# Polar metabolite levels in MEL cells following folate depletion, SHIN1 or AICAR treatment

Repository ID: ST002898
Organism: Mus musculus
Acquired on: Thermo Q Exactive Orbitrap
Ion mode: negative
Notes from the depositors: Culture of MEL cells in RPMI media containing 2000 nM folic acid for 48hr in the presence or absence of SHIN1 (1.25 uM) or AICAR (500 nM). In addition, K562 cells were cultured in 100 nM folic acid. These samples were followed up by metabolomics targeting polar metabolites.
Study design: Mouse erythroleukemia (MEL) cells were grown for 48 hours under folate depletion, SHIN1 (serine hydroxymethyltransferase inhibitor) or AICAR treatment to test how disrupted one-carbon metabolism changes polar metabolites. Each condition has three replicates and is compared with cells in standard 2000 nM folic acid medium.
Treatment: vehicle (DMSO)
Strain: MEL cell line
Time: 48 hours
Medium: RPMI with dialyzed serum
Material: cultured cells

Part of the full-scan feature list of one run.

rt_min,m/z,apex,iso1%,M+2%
17.80,789.406,7.9e5,-,-
17.80,826.731,3.4e5,-,-
17.80,124.971,2.9e5,-,-
17.80,167.960,2.7e5,-,-
17.80,372.893,2.6e5,-,-
17.80,754.753,2.5e5,-,-
17.80,384.875,2.2e5,-,-
17.80,208.954,2.0e5,-,-
17.80,803.071,2.0e5,119,-
17.80,100.989,1.7e5,-,-
17.80,438.865,1.5e5,-,-
17.80,373.884,1.5e5,-,-
17.80,578.812,1.0e5,-,-
17.80,909.034,9.3e4,96,-
17.80,332.900,8.2e4,-,-
17.80,462.848,8.2e4,-,-
17.80,286.890,7.6e4,-,-
17.82,754.085,7.7e5,-,-
17.82,767.416,6.8e5,-,-
17.82,873.380,4.1e5,-,-
17.82,614.802,3.2e5,-,-
17.82,400.889,2.8e5,-,-
17.82,601.803,1.9e5,-,-
17.82,306.921,1.9e5,-,-
17.82,790.075,1.5e5,-,-
17.82,162.969,1.1e5,-,-
17.82,180.926,9.5e4,-,-
17.82,523.819,7.3e4,-,-
17.82,481.856,7.1e4,-,-
17.82,91.720,6.6e4,-,-
17.85,802.739,7.5e5,-,-
17.85,970.684,5.3e5,-,-
17.85,696.772,5.2e5,-,-
17.85,860.050,4.9e5,-,-
17.85,270.928,3.2e5,-,-
17.85,732.761,2.7e5,-,-
17.85,162.965,2.5e5,-,-
17.85,683.777,2.2e5,-,-
17.85,873.714,1.9e5,88,-
17.85,228.947,1.7e5,-,-
17.85,825.395,1.7e5,-,-
17.85,495.834,1.7e5,-,-
17.85,420.864,1.6e5,-,-
17.85,439.862,1.5e5,-,-
17.85,400.903,1.5e5,-,-
17.85,237.932,1.4e5,-,-
17.85,979.345,1.4e5,-,-
17.85,333.898,1.3e5,-,-
17.85,190.955,1.3e5,-,-
17.85,957.183,1.2e5,-,-
17.85,70.312,1.0e5,-,-
17.85,450.841,8.6e4,-,-
17.85,122.931,7.2e4,-,-
17.85,87.974,6.8e4,-,-
17.87,145.983,8.9e5,-,-
17.87,683.441,8.8e5,-,-
17.87,295.405,7.7e5,-,-
17.87,633.295,7.3e5,58,-
17.87,908.708,7.2e5,-,-
17.87,686.279,5.7e5,77,-
17.87,838.060,5.4e5,-,-
17.87,950.689,5.3e5,-,-
17.87,389.877,4.0e5,-,-
17.87,188.948,3.4e5,-,-
17.87,171.960,3.0e5,-,-
17.87,134.973,3.0e5,-,-
17.87,789.741,2.8e5,-,-
17.87,898.208,2.7e5,-,-
17.87,378.886,2.6e5,-,-
17.87,303.909,2.6e5,-,-
17.87,754.420,2.6e5,-,-
17.87,527.329,2.3e5,65,-
17.87,91.639,2.0e5,-,-
17.87,838.395,1.8e5,-,-
17.87,767.751,1.8e5,99,-
17.87,417.860,1.6e5,-,-
17.87,180.958,1.4e5,-,-
17.87,590.814,1.4e5,-,-
17.87,183.984,1.4e5,-,-
17.87,419.866,1.4e5,-,-
17.87,586.817,1.4e5,-,-
17.87,76.199,1.3e5,-,-
17.87,291.894,1.3e5,-,-
17.87,351.889,1.1e5,-,-
17.87,268.939,1.1e5,-,-
17.87,343.896,1.1e5,-,-
17.87,507.333,1.1e5,-,-
17.87,362.890,1.1e5,-,-
17.87,228.839,9.0e4,-,-
17.87,286.922,8.4e4,-,-
17.87,418.866,8.2e4,-,-
17.87,85.752,7.6e4,-,-
17.89,613.299,8.0e5,-,-
17.89,666.281,7.8e5,58,-
17.89,732.093,7.7e5,-,-
17.89,652.790,7.5e5,17,79
17.89,580.312,5.9e5,74,-
17.89,864.721,5.3e5,-,-
17.89,739.260,4.8e5,68,-
17.89,792.243,4.6e5,66,-
